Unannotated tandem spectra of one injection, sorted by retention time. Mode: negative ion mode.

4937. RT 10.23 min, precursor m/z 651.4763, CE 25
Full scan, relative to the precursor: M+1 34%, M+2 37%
m/z 94.0820,"25" | 161.1533,"27" | 240.7902,"28" | 301.2145,"100" | 347.8265,"29" | 565.2364,"30".

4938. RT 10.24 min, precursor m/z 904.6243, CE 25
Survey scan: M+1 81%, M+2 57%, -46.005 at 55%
m/z 226.1494,"1" | 226.1718,"1" | 279.2328,"5" | 283.2640,"2" | 301.2091,"1" | 301.2449,"1" | 303.2320,"1" | 742.5405,"3" | 768.5463,"1" | 904.6190,"100".

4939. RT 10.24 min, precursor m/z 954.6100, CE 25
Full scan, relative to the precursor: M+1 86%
m/z 152.9945,"8" | 283.2644,"52" | 285.2585,"17" | 308.9716,"6" | 329.2488,"98" | 419.2570,"8" | 462.2990,"6" | 480.3102,"11" | 529.2238,"13" | 530.2301,"18" | 622.2424,"7" | 792.5559,"100" | 862.4681,"6" | 954.6091,"74".

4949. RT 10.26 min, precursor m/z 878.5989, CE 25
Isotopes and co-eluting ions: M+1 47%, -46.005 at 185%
m/z 229.1960,"1" | 281.2484,"1" | 283.2362,"2" | 283.2696,"6" | 303.2328,"1" | 327.2327,"12" | 508.3430,"2" | 818.5709,"11" | 878.6034,"100".

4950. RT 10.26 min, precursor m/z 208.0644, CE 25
m/z 79.9560,"1" | 97.9567,"1" | 139.0887,"1" | 164.1070,"1" | 176.8580,"1" | 208.0644,"100".

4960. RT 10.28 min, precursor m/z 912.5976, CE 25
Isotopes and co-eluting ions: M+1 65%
m/z 112.9850,"2" | 122.0005,"5" | 259.2428,"5" | 297.2782,"5" | 301.2354,"5" | 303.2328,"100" | 403.2620,"13" | 446.3043,"5" | 464.3147,"14" | 552.2362,"2" | 750.5441,"67" | 780.5535,"5" | 822.5678,"3" | 912.6002,"52".

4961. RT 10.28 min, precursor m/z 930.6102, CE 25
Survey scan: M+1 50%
m/z 120.0835,"5" | 283.2652,"39" | 305.2483,"100" | 419.2565,"6" | 530.2312,"11" | 652.3983,"7" | 768.4064,"8" | 768.5567,"84" | 930.6083,"57".

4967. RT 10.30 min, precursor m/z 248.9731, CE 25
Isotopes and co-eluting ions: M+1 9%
m/z 248.9112,"1" | 248.9730,"100" | 249.0218,"1" | 249.0347,"1" | 249.1502,"1".

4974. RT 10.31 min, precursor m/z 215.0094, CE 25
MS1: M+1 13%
m/z 214.9606,"1" | 215.0094,"100" | 215.0485,"1" | 215.0581,"1" | 215.1277,"1".

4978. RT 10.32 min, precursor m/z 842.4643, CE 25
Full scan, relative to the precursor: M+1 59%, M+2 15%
m/z 78.9578,"6" | 141.9592,"13" | 152.9948,"5" | 196.8943,"12" | 279.2329,"23" | 283.2690,"17" | 327.2328,"27" | 464.3131,"8" | 740.5235,"5" | 774.5494,"28" | 782.4202,"61" | 782.6165,"17" | 824.4526,"15" | 842.4642,"100".

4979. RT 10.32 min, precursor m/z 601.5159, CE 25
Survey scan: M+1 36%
m/z 140.8449,"26" | 195.1880,"29" | 231.7663,"29" | 244.8088,"34" | 301.2306,"100".

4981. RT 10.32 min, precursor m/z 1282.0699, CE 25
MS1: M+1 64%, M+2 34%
m/z 128.0185,"3" | 279.2328,"100" | 281.2496,"3" | 283.2645,"32" | 301.2276,"16" | 302.9091,"2" | 331.0948,"2" | 480.3078,"6" | 618.9388,"2" | 725.9006,"3" | 742.5400,"72" | 1245.8750,"3".

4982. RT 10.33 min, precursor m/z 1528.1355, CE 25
m/z 167.2677,"2" | 226.5371,"5" | 226.5627,"4" | 279.2330,"100" | 280.2359,"27" | 283.2642,"33" | 284.2675,"7" | 301.2069,"5" | 480.3107,"5" | 543.3141,"2" | 742.5401,"40" | 743.5437,"40" | 1158.9999,"2" | 1420.3003,"3".

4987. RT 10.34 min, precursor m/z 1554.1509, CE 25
m/z 82.5036,"2" | 140.0107,"2" | 279.2328,"100" | 280.2365,"2" | 283.2641,"33" | 301.2072,"2" | 480.3089,"5" | 742.5401,"65" | 743.5407,"3".

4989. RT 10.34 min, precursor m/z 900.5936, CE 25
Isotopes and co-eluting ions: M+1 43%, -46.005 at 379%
m/z 100.0663,"4" | 144.8897,"4" | 152.9949,"5" | 196.0367,"3" | 283.2644,"44" | 301.2331,"8" | 305.2485,"100" | 419.2563,"6" | 462.2994,"3" | 480.3071,"9" | 720.8620,"3" | 768.5562,"64" | 810.5659,"5" | 900.5988,"79".

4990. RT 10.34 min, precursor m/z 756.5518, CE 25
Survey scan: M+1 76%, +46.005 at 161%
m/z 154.0276,"3" | 228.9472,"2" | 279.2328,"100" | 281.2470,"3" | 283.2639,"27" | 476.3182,"2" | 494.3277,"5" | 756.5550,"28".

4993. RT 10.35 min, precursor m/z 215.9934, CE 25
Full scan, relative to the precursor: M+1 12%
m/z 144.0082,"2" | 215.9931,"100".

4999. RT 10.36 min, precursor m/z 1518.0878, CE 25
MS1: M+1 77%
m/z 279.2327,"100" | 280.2366,"10" | 283.2392,"11" | 283.2650,"26" | 303.2332,"5" | 327.2328,"65" | 331.2640,"6" | 446.3066,"4" | 464.3146,"20" | 480.3109,"6" | 742.5391,"56" | 743.5458,"8" | 744.5459,"6" | 774.5457,"75".

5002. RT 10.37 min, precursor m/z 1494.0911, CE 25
m/z 247.3074,"2" | 279.1985,"4" | 279.2328,"86" | 283.2643,"29" | 301.2075,"5" | 327.2335,"3" | 331.2642,"100" | 436.2843,"11" | 480.3100,"6" | 742.0469,"3" | 742.5405,"62" | 750.5443,"67" | 774.5435,"5" | 918.4496,"3".

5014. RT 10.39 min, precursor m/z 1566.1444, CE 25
m/z 78.9581,"2" | 82.5039,"2" | 98.2752,"2" | 279.2330,"100" | 283.2643,"32" | 303.2334,"5" | 480.3109,"5" | 716.1971,"2" | 742.5405,"67".

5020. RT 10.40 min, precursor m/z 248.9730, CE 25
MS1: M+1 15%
m/z 248.9730,"100" | 249.0358,"1" | 249.1500,"1".

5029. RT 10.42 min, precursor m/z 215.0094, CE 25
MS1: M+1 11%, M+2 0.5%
m/z 214.9602,"1" | 215.0094,"100" | 215.0481,"1" | 215.0578,"1" | 215.1282,"1".

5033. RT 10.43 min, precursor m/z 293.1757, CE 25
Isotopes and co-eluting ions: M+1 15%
m/z 193.1591,"12" | 220.1465,"18" | 221.1295,"2" | 221.1542,"75" | 236.0773,"3" | 236.1050,"100" | 249.1862,"5" | 293.1780,"58".

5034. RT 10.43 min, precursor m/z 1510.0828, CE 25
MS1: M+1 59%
m/z 279.2329,"100" | 280.2365,"12" | 281.2441,"4" | 283.2642,"68" | 284.2668,"4" | 301.2409,"7" | 303.2326,"82" | 303.2719,"5" | 480.3083,"15" | 742.3880,"4" | 742.5394,"59" | 743.5447,"7" | 744.5430,"4" | 766.5402,"61".

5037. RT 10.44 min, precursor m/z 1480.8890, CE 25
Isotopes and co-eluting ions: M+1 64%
m/z 75.0075,"10" | 87.0076,"25" | 98.8526,"8" | 101.0232,"12" | 110.9449,"9" | 158.0439,"9" | 198.7993,"9" | 264.8853,"8" | 301.2072,"26" | 306.0826,"86" | 838.5918,"9" | 1173.8037,"17" | 1414.5883,"12" | 1480.8934,"100".

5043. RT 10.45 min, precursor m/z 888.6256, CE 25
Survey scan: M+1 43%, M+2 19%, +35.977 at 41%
m/z 102.9559,"1" | 222.1513,"1" | 222.1734,"1" | 279.2333,"2" | 281.2511,"1" | 297.2765,"1" | 301.2095,"2" | 580.2393,"2" | 726.5505,"1" | 736.4156,"1" | 756.5524,"1" | 796.4614,"2" | 847.4512,"1" | 888.6241,"100".

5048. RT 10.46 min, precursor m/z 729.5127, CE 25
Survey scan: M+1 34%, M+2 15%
m/z 110.9430,"8" | 117.0353,"12" | 137.9260,"8" | 229.1994,"7" | 242.0958,"8" | 255.2331,"69" | 277.0819,"7" | 279.2328,"21" | 280.2352,"22" | 283.2429,"25" | 301.2246,"11" | 327.2329,"100" | 337.2067,"8" | 373.2774,"11".

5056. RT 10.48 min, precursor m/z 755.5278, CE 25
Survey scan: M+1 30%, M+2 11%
m/z 113.9014,"4" | 117.0356,"9" | 279.2313,"9" | 279.7973,"6" | 281.2482,"100" | 283.2437,"10" | 293.8443,"5" | 301.2352,"14" | 305.2493,"11" | 306.2520,"8" | 327.2331,"36" | 430.3250,"6" | 705.5623,"10".

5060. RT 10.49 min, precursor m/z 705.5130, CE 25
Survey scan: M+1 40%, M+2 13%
m/z 78.9525,"16" | 113.0237,"29" | 243.7494,"14" | 255.2331,"100" | 256.2366,"58" | 277.2169,"47" | 279.2339,"34" | 281.2491,"47" | 301.2318,"19" | 673.8152,"15".

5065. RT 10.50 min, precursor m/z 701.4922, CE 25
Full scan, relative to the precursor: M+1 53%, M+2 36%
m/z 93.8911,"32" | 140.0109,"47" | 281.2480,"86" | 282.2507,"60" | 283.2649,"37" | 301.2199,"100" | 333.6885,"31" | 419.2583,"34" | 510.5388,"32".

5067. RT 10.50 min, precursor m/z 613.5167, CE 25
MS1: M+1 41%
m/z 87.0646,"31" | 114.8665,"32" | 292.1485,"35" | 301.2211,"100".

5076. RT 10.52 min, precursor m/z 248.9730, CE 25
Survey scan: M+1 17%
m/z 112.9846,"1" | 248.9729,"100".

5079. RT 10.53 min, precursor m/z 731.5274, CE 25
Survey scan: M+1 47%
m/z 110.9359,"9" | 156.0279,"8" | 180.0326,"8" | 255.2327,"71" | 256.2371,"48" | 269.2485,"27" | 270.2523,"30" | 279.2340,"19" | 281.2486,"100" | 282.2526,"69" | 295.2646,"29" | 296.2689,"32" | 301.2140,"18" | 429.3399,"9".

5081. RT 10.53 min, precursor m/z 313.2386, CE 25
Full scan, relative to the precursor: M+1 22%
m/z 75.0075,"100" | 168.0489,"7" | 255.2325,"35" | 269.2105,"10" | 301.2081,"11" | 313.2383,"66".

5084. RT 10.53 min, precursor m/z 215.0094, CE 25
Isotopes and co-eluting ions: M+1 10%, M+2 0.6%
m/z 214.9606,"1" | 215.0093,"100" | 215.0487,"1" | 215.0582,"1" | 215.1268,"1".

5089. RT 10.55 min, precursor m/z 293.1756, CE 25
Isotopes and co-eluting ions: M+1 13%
m/z 193.1589,"12" | 220.1463,"20" | 221.1544,"72" | 236.0771,"3" | 236.1050,"100" | 249.1863,"6" | 293.1778,"53".

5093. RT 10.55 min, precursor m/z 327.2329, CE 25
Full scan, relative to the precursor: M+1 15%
m/z 110.9401,"46" | 223.8676,"36" | 229.1960,"44" | 283.2441,"100" | 285.2828,"37" | 313.6797,"37".

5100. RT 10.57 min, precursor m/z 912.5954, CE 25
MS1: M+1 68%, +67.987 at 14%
m/z 96.9592,"3" | 112.9846,"100" | 222.2557,"2" | 279.2336,"3" | 301.2101,"5" | 303.2323,"5" | 912.6046,"5".

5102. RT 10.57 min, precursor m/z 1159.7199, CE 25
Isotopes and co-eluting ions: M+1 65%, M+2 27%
m/z 78.9581,"17" | 128.8575,"4" | 152.9949,"100" | 229.8136,"5" | 253.2169,"21" | 279.2326,"41" | 389.2088,"10" | 407.2216,"14" | 415.2251,"11" | 433.2360,"29" | 669.4496,"24" | 695.4657,"5" | 725.4755,"5" | 1159.7278,"50".

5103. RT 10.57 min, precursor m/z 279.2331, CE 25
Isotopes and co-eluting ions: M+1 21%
m/z 110.0028,"2" | 279.2327,"100".

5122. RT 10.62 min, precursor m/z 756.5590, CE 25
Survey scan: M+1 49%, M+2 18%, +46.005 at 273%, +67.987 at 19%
m/z 140.0112,"3" | 255.2324,"4" | 279.2328,"100" | 281.2481,"44" | 283.2639,"10" | 295.2639,"48" | 297.2786,"25" | 301.2207,"12" | 307.2648,"16" | 494.3273,"5" | 756.5569,"67".

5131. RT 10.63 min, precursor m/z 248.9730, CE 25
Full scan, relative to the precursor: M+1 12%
m/z 248.9114,"1" | 248.9729,"100" | 249.0346,"1" | 249.1493,"1".

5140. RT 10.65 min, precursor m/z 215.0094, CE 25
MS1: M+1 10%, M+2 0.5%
m/z 214.9598,"1" | 215.0092,"100" | 215.1278,"1".

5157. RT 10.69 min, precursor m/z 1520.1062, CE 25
m/z 110.9308,"6" | 228.4224,"10" | 283.2643,"36" | 303.2328,"100" | 304.2334,"10" | 305.2485,"79" | 329.2444,"7" | 464.3138,"12" | 480.3018,"5" | 553.6862,"6" | 750.5447,"59" | 751.5457,"8" | 768.5530,"60" | 1150.0178,"6".

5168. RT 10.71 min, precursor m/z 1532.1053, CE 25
m/z 140.0102,"4" | 259.2428,"7" | 297.2792,"22" | 298.2831,"3" | 301.2176,"3" | 303.2330,"100" | 304.2364,"29" | 464.3128,"6" | 494.3245,"4" | 750.5436,"23" | 751.5464,"22" | 780.5569,"20" | 781.5609,"24" | 839.0941,"3".

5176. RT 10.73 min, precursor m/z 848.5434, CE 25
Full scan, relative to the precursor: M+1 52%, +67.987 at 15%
m/z 96.9590,"3" | 140.0115,"3" | 259.2439,"6" | 297.2798,"42" | 301.2268,"5" | 303.2329,"100" | 327.2338,"5" | 494.3240,"11" | 761.5266,"2" | 780.5554,"65".

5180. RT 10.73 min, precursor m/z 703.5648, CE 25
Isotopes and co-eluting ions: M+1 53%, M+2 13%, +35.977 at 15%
m/z 142.9641,"13" | 255.2328,"100" | 256.2363,"57" | 260.1052,"17" | 281.2465,"20" | 282.2524,"39" | 301.2310,"22".

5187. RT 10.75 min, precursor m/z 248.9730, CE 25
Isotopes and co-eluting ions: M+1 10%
m/z 112.9842,"1" | 248.9727,"100".

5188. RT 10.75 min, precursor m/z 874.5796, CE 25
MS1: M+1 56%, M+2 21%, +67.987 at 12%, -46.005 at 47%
m/z 112.9846,"100" | 255.2338,"3" | 279.2320,"5" | 283.2648,"2" | 301.2355,"4" | 329.2501,"2" | 874.5836,"4".

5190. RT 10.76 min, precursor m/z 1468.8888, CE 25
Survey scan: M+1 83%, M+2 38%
m/z 75.0075,"5" | 87.0076,"28" | 89.0230,"5" | 101.0233,"7" | 116.0342,"6" | 119.0337,"5" | 158.0449,"18" | 218.0661,"5" | 262.0940,"7" | 301.2136,"5" | 306.0830,"81" | 958.7278,"7" | 1161.8037,"16" | 1468.8905,"100".

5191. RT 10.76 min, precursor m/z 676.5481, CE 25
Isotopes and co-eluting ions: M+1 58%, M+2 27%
m/z 89.0340,"4" | 90.0875,"4" | 227.2024,"9" | 255.2326,"100" | 274.0050,"5" | 301.2022,"13" | 301.2438,"7" | 337.0982,"5" | 420.2905,"6" | 438.3011,"7".

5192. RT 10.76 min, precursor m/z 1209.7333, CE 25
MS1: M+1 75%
m/z 78.9577,"23" | 110.9362,"7" | 152.9951,"100" | 279.2335,"54" | 303.2327,"17" | 415.2245,"21" | 433.2357,"38" | 439.2292,"6" | 457.2359,"10" | 493.8820,"5" | 695.4628,"6" | 719.4687,"16" | 1092.4524,"5" | 1209.7327,"73".

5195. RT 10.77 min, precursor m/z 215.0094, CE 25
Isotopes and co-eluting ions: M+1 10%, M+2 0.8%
m/z 215.0093,"100" | 215.0587,"1" | 215.1268,"1".

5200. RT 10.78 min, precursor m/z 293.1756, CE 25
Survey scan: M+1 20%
m/z 193.1592,"10" | 220.1462,"17" | 221.1542,"68" | 236.1051,"100" | 236.1327,"3" | 237.1142,"2" | 249.1855,"5" | 293.1776,"58".

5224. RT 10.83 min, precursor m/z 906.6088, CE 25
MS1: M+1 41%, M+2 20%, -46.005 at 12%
m/z 144.8925,"2" | 152.9945,"4" | 196.0376,"3" | 281.2486,"100" | 283.2639,"40" | 301.2306,"6" | 303.2303,"3" | 327.2311,"4" | 419.2558,"6" | 462.2951,"3" | 480.3102,"8" | 744.5558,"80" | 816.5706,"3" | 906.6085,"67".

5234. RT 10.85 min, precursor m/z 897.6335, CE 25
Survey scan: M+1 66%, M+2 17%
m/z 112.9847,"100" | 183.8676,"6" | 245.9156,"5" | 301.2216,"11" | 406.6587,"5" | 406.8300,"5" | 769.6198,"25".

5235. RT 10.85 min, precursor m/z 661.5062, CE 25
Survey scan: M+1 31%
m/z 87.6589,"61" | 129.2211,"57" | 194.0514,"64" | 199.4080,"60" | 228.4129,"100" | 301.2096,"82".

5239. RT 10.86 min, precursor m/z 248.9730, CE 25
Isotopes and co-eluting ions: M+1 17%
m/z 248.9730,"100" | 249.0354,"1" | 249.1502,"1".

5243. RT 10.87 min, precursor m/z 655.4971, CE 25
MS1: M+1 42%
m/z 76.0035,"27" | 123.0003,"27" | 126.8691,"31" | 172.8075,"28" | 253.2169,"54" | 255.2331,"34" | 273.2794,"28" | 301.2201,"100".

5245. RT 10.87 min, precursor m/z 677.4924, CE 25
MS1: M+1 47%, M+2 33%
m/z 168.0389,"83" | 301.2068,"90" | 301.2380,"97" | 655.3080,"100".

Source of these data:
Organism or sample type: Mus musculus
MS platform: Thermo Q Exactive Plus Orbitrap
Sample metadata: material: liver; time: 3 h NAC; method: negative mode, reversed phase C18; genotype: wild type; treatment: 24 h fasting then N-acetylcysteine; chromatography: Reversed phase; ACQUITY UPLC CSH C18 (100 x 2.1mm,1.7um)
Project: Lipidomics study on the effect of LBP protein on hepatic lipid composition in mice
